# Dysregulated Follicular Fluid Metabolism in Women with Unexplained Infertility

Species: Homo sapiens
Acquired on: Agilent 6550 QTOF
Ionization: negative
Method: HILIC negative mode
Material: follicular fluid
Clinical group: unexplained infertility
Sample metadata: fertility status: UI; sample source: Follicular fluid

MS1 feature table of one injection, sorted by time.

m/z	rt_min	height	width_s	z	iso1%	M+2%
616.2824	6.67	8.0e2	25	-	-	-
373.8969	6.67	8.0e2	206	-	-	-
180.0272	6.67	7.9e2	52	-	-	-
601.2363	6.67	7.6e2	60	-	-	-
547.2431	6.67	7.3e2	18	-	-	-
195.0460	6.67	7.2e2	18	-	-	-
410.0764	6.67	6.6e2	20	-	-	-
220.0596	6.67	6.4e2	18	-	-	-
335.1204	6.67	6.4e2	52	-	-	-
420.2209	6.67	6.3e2	20	-	-	-
419.1146	6.67	6.2e2	18	-	-	-
219.0456	6.67	6.1e2	39	-	-	-
532.1969	6.67	5.7e2	23	-	-	-
296.0253	6.67	5.7e2	28	-	-	-
961.0256	6.67	5.1e2	26	-	-	-
875.0193	6.67	4.7e2	18	-	-	-
861.0202	6.67	4.6e2	28	-	-	-
368.0285	6.72	1.7e3	62	-	-	-
238.0468	6.72	1.4e3	165	-	-	-
545.2464	6.72	1.2e3	28	-	-	-
163.0199	6.72	9.6e2	80	-	-	-
344.0345	6.72	7.9e2	22	-	-	-
186.0378	6.72	7.8e2	74	-	-	-
543.2588	6.72	7.4e2	91	-	-	-
225.0023	6.72	7.0e2	25	-	-	-
588.2903	6.72	6.8e2	20	-	-	-
198.9508	6.72	6.7e2	39	-	-	-
627.5507	6.72	6.3e2	97	-	-	-
174.9467	6.72	6.1e2	41	-	-	-
951.0320	6.72	5.2e2	18	-	-	-
687.3215	6.72	4.9e2	13	-	-	-
618.2882	6.72	4.5e2	26	-	-	-
221.0628	6.76	8.7e2	131	-	-	-
400.9945	6.76	8.1e2	20	-	-	-
661.3216	6.76	7.5e2	60	-	-	-
499.1246	6.76	6.8e2	26	-	-	-
182.9928	6.76	6.4e2	23	-	-	-
855.0408	6.76	5.4e2	12	-	-	-
871.0219	6.76	5.2e2	52	-	-	-
837.0191	6.76	5.1e2	23	-	-	-
